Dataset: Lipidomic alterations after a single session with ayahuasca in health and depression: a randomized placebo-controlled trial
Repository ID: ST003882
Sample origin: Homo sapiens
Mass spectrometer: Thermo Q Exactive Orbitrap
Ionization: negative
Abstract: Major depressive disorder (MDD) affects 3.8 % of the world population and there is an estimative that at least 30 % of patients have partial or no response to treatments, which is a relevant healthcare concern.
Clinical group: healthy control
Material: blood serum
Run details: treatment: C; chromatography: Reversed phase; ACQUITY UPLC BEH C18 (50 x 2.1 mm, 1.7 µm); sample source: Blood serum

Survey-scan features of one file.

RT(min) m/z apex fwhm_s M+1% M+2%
5.43 351.2209 1.6e5 10 - -
5.43 185.0278 1.6e5 7 - -
5.43 616.3257 1.4e5 7 - -
5.43 139.0071 1.1e5 4 - -
5.43 613.5413 1.1e5 3 - -
5.43 361.0120 1.0e5 13 - -
5.43 313.1653 9.7e4 91 - -
5.43 217.1081 8.9e4 25 - -
5.43 155.1077 8.7e4 20 - -
5.43 331.1763 8.2e4 64 - -
5.43 255.1238 7.9e4 41 - -
5.43 459.2602 7.7e4 7 - -
5.43 167.0713 7.5e4 8 - -
5.43 301.1653 7.5e4 9 - -
5.43 327.1452 7.2e4 10 - -
5.43 429.2491 7.1e4 4 - -
5.44 280.9741 3.4e5 8 - -
5.44 389.4931 2.6e5 5 - -
5.44 392.2655 2.2e5 6 - -
5.44 265.1481 2.0e5 5 - -
5.44 515.2994 1.7e5 4 - -
5.44 510.3286 1.6e5 7 - -
5.44 531.2840 1.4e5 6 - -
5.44 585.5098 1.2e5 5 - -
5.44 202.9970 1.1e5 9 - -
5.44 329.1606 9.7e4 30 - -
5.44 173.0454 9.3e4 14 - -
5.44 126.9872 8.8e4 7 - -
5.44 226.1449 8.7e4 18 - -
5.44 165.0408 8.7e4 19 - -
5.44 153.0920 8.0e4 8 - -
5.44 163.0765 7.1e4 6 - -
5.45 377.0582 3.5e5 10 - -
5.45 115.9207 3.0e5 14 - -
5.45 490.2502 2.2e5 7 - -
5.45 252.9787 1.6e5 22 - -
5.45 372.2754 1.4e5 5 - -
5.45 319.0338 1.3e5 7 - -
5.45 298.1562 1.1e5 5 - -
5.45 245.1031 1.0e5 9 - -
